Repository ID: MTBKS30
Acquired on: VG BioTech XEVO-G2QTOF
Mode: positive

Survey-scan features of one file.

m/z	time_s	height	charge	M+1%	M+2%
141.959	6	3.0e1	-	-	-
97.967	16	7.0e1	-	-	-
141.958	21	9.9e1	-	-	-
97.969	37	8.6e1	-	-	-
121.065	110	4.6e2	1	13	-
135.044	129	6.8e1	-	-	-
163.039	130	8.8e2	-	-	-
145.030	131	1.4e2	-	-	-
135.041	133	7.1e1	-	-	-
135.050	133	4.6e1	-	-	-
163.038	146	3.1e2	-	-	-
234.112	147	3.8e2	-	-	-
710.190	162	5.4e1	-	-	-
297.075	163	1.9e2	-	-	-
157.048	165	2.4e2	-	-	-
139.037	165	1.2e2	-	-	-
448.120	166	9.9e1	-	-	-
692.183	167	9.4e1	-	-	-
157.051	168	1.2e2	-	-	-
273.056	169	1.8e2	-	-	-
517.142	170	1.1e2	-	-	-
710.178	170	1.1e2	-	-	-
111.041	171	9.8e1	-	-	-
157.046	171	9.5e1	-	-	-
691.181	173	6.1e2	1	31	-
163.038	173	5.9e2	-	-	-
297.080	173	1.6e2	-	-	-
139.040	173	1.4e2	-	-	-
337.092	173	8.9e1	-	-	-
447.112	174	9.0e2	1	16	9
499.121	174	3.0e2	-	-	-
710.206	174	1.8e2	-	-	-
295.059	174	1.5e2	-	-	-
129.054	174	8.8e1	-	-	-
296.059	174	9.4e1	-	-	-
163.038	185	1.1e4	1	12	1
135.043	185	8.1e2	1	8	-
117.034	185	4.7e2	-	-	-
145.028	185	1.4e3	1	11	-
89.036	185	9.8e1	-	-	-
356.110	185	8.9e1	-	-	-
117.032	186	4.3e2	-	-	-
145.035	204	1.2e2	-	-	-
95.084	208	4.3e2	-	-	-
149.096	208	2.7e2	-	-	-
207.139	208	4.2e2	-	-	-
123.080	209	2.1e2	-	-	-
161.130	210	6.2e1	-	-	-
122.023	231	1.5e2	-	-	-
648.211	232	7.5e3	1	49	23
630.202	232	3.7e3	1	46	-
492.176	232	2.6e2	-	-	-
473.163	233	1.5e2	-	-	-
303.050	245	4.1e3	-	-	-
153.019	245	1.1e2	-	-	-
137.023	246	1.0e2	-	-	-
177.054	252	8.7e2	-	-	-
122.025	267	1.2e2	-	-	-
648.211	269	1.1e3	-	-	-
631.192	269	7.0e1	-	-	-
333.093	270	3.0e1	-	-	-
509.180	271	3.4e2	-	-	-
630.195	272	5.8e2	-	-	-
631.211	272	1.1e2	-	-	-
651.229	275	1.0e2	-	-	-
122.026	287	6.2e2	-	-	-
491.191	287	9.2e1	-	-	-
171.079	287	7.0e1	-	-	-
630.216	287	3.7e1	-	-	-
649.215	289	3.2e3	-	-	-
213.090	289	4.1e1	-	-	-
509.179	290	2.0e3	1	31	6
491.180	290	2.3e2	-	-	-
464.180	291	3.5e1	-	-	-
648.213	292	3.4e3	-	-	-
122.029	292	3.0e2	-	-	-
485.181	292	5.8e1	-	-	-
651.205	294	2.5e2	-	-	-
631.204	294	1.9e2	-	-	-
528.206	294	1.2e2	-	-	-
481.183	294	6.6e1	-	-	-
463.161	300	4.4e1	-	-	-
527.196	301	4.3e2	1	56	-
509.178	302	7.6e2	-	-	-
509.177	308	8.1e2	-	-	-
171.079	308	6.2e1	-	-	-
185.096	313	3.7e1	-	-	-
494.177	314	1.0e2	-	-	-
593.152	314	7.2e1	-	-	-
493.184	315	4.7e2	-	-	-
466.205	315	9.7e1	-	-	-
451.173	315	1.9e2	-	-	-
591.153	316	1.1e3	1	45	-
475.172	316	1.6e2	-	-	-
465.214	316	6.2e1	-	-	-
494.195	318	1.8e2	-	-	-
509.185	323	2.9e2	-	-	-
528.177	324	4.1e1	-	-	-
627.167	327	2.5e1	-	-	-
625.156	328	3.5e2	-	-	-
481.195	328	5.9e1	-	-	-
499.189	329	1.1e2	-	-	-
499.195	331	1.1e2	-	-	-
509.172	332	1.5e2	-	-	-
491.154	332	3.8e1	-	-	-
528.193	343	1.7e2	-	-	-
511.185	343	3.7e1	-	-	-
147.121	348	3.5e1	-	-	-
483.203	348	2.3e3	1	23	-
465.195	348	2.0e2	-	-	-
466.206	350	7.3e1	-	-	-
441.149	351	8.2e1	-	-	-
465.176	353	6.7e1	-	-	-
485.204	354	1.0e2	-	-	-
145.063	396	1.1e2	-	-	-
493.187	397	8.5e2	1	45	-
187.076	397	1.0e2	-	-	-
476.190	398	8.5e1	-	-	-
171.077	398	5.8e1	-	-	-
413.183	399	5.7e1	-	-	-
431.195	399	2.3e1	-	-	-
465.205	399	2.1e1	-	-	-
449.199	400	7.5e1	-	-	-
533.220	416	1.4e2	-	-	-
149.019	446	1.1e2	-	-	-
149.025	447	2.0e2	-	-	-
512.205	463	6.8e2	-	-	-
511.194	463	1.2e3	-	-	-
141.958	686	7.7e1	-	-	-
142.120	738	4.0e1	-	-	-
142.124	748	5.0e1	-	-	-
141.960	751	5.1e1	-	-	-
97.971	804	9.2e1	-	-	-
97.969	811	1.6e2	-	-	-
97.969	817	1.4e2	-	-	-
141.964	832	5.9e1	-	-	-
97.967	835	1.3e2	-	-	-
141.957	838	7.9e1	-	-	-
97.971	839	8.0e1	-	-	-
141.958	842	1.1e2	-	-	-
97.968	845	1.4e2	-	-	-
97.972	852	7.2e1	-	-	-
97.972	857	5.3e1	-	-	-
97.967	858	8.5e1	-	-	-
141.953	863	9.4e1	-	-	-
97.970	867	8.9e1	-	-	-
141.958	876	9.3e1	-	-	-
97.966	877	7.4e1	-	-	-
97.968	879	9.8e1	-	-	-
97.972	880	3.6e1	-	-	-
141.958	884	7.9e1	-	-	-
141.956	892	4.3e1	-	-	-
97.968	899	1.4e2	-	-	-
